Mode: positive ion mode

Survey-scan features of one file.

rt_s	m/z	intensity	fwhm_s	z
165	538.530	4.7e3	3	2
165	453.206	3.8e3	3	-
165	241.999	3.0e3	4	-
166	415.253	1.0e4	2	1
166	538.783	5.5e3	3	2
166	300.699	3.6e3	3	-
166	681.329	2.8e3	3	2
166	300.200	1.0e4	3	2
166	167.549	3.8e3	54	-
166	360.238	2.9e3	3	-
166	343.128	2.0e4	2	1
166	343.537	3.1e3	2	3
167	302.926	2.7e3	127	-
167	502.264	4.2e3	2	3
167	448.218	3.1e3	2	1
167	417.227	2.8e3	3	3
167	248.223	1.4e4	2	1
167	644.991	6.3e3	3	3
167	441.788	5.5e3	3	2
167	274.965	4.5e3	43	-
167	882.568	3.4e3	2	1
167	513.299	2.8e3	3	3
168	542.287	4.5e3	3	2
168	446.241	2.7e3	3	3
168	753.359	8.7e3	2	2
168	717.139	3.8e3	3	-
168	615.802	3.6e3	2	-
168	515.226	3.4e3	2	-
168	218.974	3.4e3	6	-
168	728.538	3.0e3	3	-
168	457.201	2.9e3	2	2
168	525.529	8.2e3	3	2
168	728.341	4.5e3	2	-
168	716.935	3.4e3	2	-
168	756.723	3.1e3	2	3
168	245.914	2.7e3	3	-
168	728.740	2.6e3	2	-
169	525.779	9.6e3	2	-
169	700.368	8.9e3	3	3
169	537.942	5.1e3	2	-
169	526.280	3.0e3	3	-
169	717.338	2.7e3	2	-
169	640.138	2.6e3	2	-
169	530.108	7.0e3	3	-
169	529.965	6.9e3	3	-
169	530.251	5.6e3	3	-
169	236.070	3.3e3	5	-
169	530.393	3.3e3	2	-
169	529.820	3.2e3	3	-
169	618.790	2.7e3	3	-
169	618.126	9.6e3	3	2
169	741.546	7.6e3	3	-
169	741.946	6.2e3	3	-
169	617.955	5.9e3	2	3
169	742.147	3.4e3	3	-
169	926.678	2.8e3	3	2
170	215.092	5.1e3	29	-
170	615.430	3.1e3	1	-
170	512.611	5.3e3	3	3
170	717.662	2.9e3	3	-
170	553.401	2.5e3	3	-
170	740.250	1.8e4	2	2
170	732.265	7.6e3	2	2
170	493.837	6.7e3	3	3
170	459.280	5.8e3	2	-
170	529.334	5.2e3	2	-
170	506.485	4.7e3	3	3
170	751.236	3.8e3	3	1
170	759.220	3.8e3	2	2
170	645.464	3.2e3	3	3
170	497.234	3.2e3	2	-
170	649.134	3.0e3	3	3
171	814.306	5.0e3	2	2
171	619.309	4.1e3	3	-
171	861.193	3.8e3	3	-
171	649.296	3.1e3	4	3
171	615.424	3.9e3	3	-
171	555.857	3.4e3	2	3
171	581.311	2.7e3	2	2
171	615.852	8.9e3	3	-
171	717.826	7.1e3	3	3
171	513.611	6.1e3	2	3
172	717.994	1.1e4	3	3
172	615.710	8.7e3	3	-
172	861.388	6.8e3	3	1
172	517.970	3.4e3	3	3
172	861.589	7.4e3	3	-
172	615.568	7.1e3	4	-
172	861.788	6.7e3	3	-
172	282.903	4.4e3	10	-
172	218.977	3.3e3	3	-
172	124.086	2.8e3	4	-
172	765.907	7.5e3	2	2
172	523.588	6.4e3	2	3
172	615.998	5.5e3	3	-
172	603.820	3.9e3	3	2
172	565.603	2.9e3	2	3
172	749.012	2.8e3	3	-
172	452.250	6.8e3	3	2
172	457.510	5.7e3	3	2
